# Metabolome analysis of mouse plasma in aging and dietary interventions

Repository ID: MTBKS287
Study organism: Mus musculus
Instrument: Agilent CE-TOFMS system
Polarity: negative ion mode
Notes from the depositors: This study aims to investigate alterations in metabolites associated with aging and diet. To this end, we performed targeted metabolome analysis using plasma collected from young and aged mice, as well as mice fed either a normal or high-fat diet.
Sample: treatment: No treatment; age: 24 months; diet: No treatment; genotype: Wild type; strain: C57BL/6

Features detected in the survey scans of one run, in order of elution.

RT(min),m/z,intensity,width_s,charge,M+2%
16.26,61.090,3.1e3,9,-,-
16.26,61.195,2.3e3,7,-,-
16.26,137.043,1.9e3,15,-,-
16.26,61.372,1.9e3,5,-,-
16.27,60.374,4.7e3,6,-,-
16.27,60.790,2.9e3,10,-,-
16.28,123.990,1.7e3,10,-,-
16.28,61.500,1.6e3,5,-,-
16.29,59.627,1.5e4,6,-,-
16.29,119.975,6.5e3,11,-,-
16.29,61.646,1.5e3,4,-,-
16.30,121.330,2.0e3,7,-,-
16.31,59.779,1.0e4,5,-,-
16.31,118.262,1.9e3,8,-,-
16.31,121.445,1.7e3,4,-,-
16.32,58.972,4.3e3,5,-,-
16.32,120.543,3.6e3,3,-,-
16.32,92.481,2.2e3,5,-,-
16.32,61.486,1.8e3,7,-,-
16.34,193.100,1.1e4,14,1,-
16.34,64.989,1.6e3,7,-,-
16.36,92.133,1.1e4,7,-,-
16.36,120.901,2.5e3,5,-,-
16.37,91.036,2.3e3,7,-,-
16.37,61.377,1.9e3,5,-,-
16.37,77.023,1.7e3,13,-,-
16.40,94.990,1.6e3,8,-,-
16.40,72.994,1.5e3,234,-,-
16.41,92.152,1.1e4,3,-,-
16.41,61.090,3.2e3,8,-,-
16.41,92.358,3.0e3,7,-,-
16.41,60.881,2.6e3,3,-,-
16.41,92.504,2.1e3,4,-,-
16.41,61.427,1.8e3,11,-,-
16.41,118.514,1.7e3,4,-,-
16.41,61.445,1.7e3,6,-,-
16.42,60.166,6.8e3,9,-,-
16.42,60.482,4.0e3,5,-,-
16.42,118.420,2.0e3,5,-,-
16.43,60.586,3.5e3,5,-,-
16.43,92.291,3.4e3,3,-,-
16.45,58.937,4.6e3,7,-,-
16.45,61.163,2.3e3,6,-,-
16.46,92.191,5.0e3,5,-,-
16.46,194.984,2.3e3,32,-,-
16.46,61.254,2.2e3,5,-,-
16.47,120.472,4.1e3,4,-,-
16.47,62.028,2.4e3,5,-,-
16.47,121.419,1.8e3,9,-,-
16.48,60.469,4.2e3,5,-,-
16.48,120.958,2.4e3,4,-,-
16.48,61.304,2.1e3,7,-,-
16.48,72.997,1.6e3,9,-,-
16.49,60.808,2.8e3,13,-,-
16.49,92.414,2.5e3,7,-,-
16.50,118.249,2.0e3,7,-,-
16.51,146.044,2.8e3,12,-,-
16.51,62.032,2.3e3,3,-,-
16.51,106.021,1.9e3,33,-,-
16.51,61.605,1.6e3,5,-,-
16.51,118.883,1.6e3,4,-,-
16.52,149.046,1.1e4,9,-,-
16.52,60.220,6.4e3,5,-,-
16.53,60.632,3.5e3,6,-,-
16.53,124.031,1.9e3,9,-,-
16.55,92.133,1.1e4,19,-,-
16.55,92.403,2.5e3,9,-,-
16.55,89.024,1.7e3,31,-,-
16.56,59.980,1.6e4,6,-,-
16.56,119.720,1.0e4,7,-,-
16.56,60.482,4.0e3,4,-,-
16.56,118.590,1.8e3,8,-,-
16.56,94.996,1.6e3,8,-,-
16.57,117.984,1.5e3,5,-,-
16.58,118.628,1.9e3,4,-,-
16.59,61.090,3.1e3,13,-,-
16.59,118.016,1.7e3,3,-,-
16.60,58.829,4.2e3,3,-,-
16.60,58.687,4.1e3,11,-,-
16.61,92.615,1.6e3,5,-,-
16.62,60.799,2.9e3,8,-,-
16.62,137.048,2.1e3,29,-,-
16.63,58.758,4.1e3,9,-,-
16.63,92.336,3.1e3,5,-,-
16.63,61.235,2.2e3,5,-,-
16.65,61.153,2.7e3,5,-,-
16.65,155.004,1.8e3,94,-,-
16.66,60.112,8.9e3,4,-,-
16.66,92.263,4.0e3,7,-,-
16.66,60.868,2.8e3,4,-,-
16.67,77.997,4.2e3,16,-,-
16.68,59.859,8.8e3,7,-,-
16.69,58.847,4.1e3,6,-,-
16.70,60.166,6.7e3,5,-,-
16.71,59.980,1.7e4,6,-,-
16.71,92.191,4.8e3,13,-,-
16.72,59.761,1.1e4,7,-,-
16.72,59.927,7.7e3,7,-,-
16.72,61.190,2.3e3,9,-,-
16.73,61.213,2.3e3,5,-,-
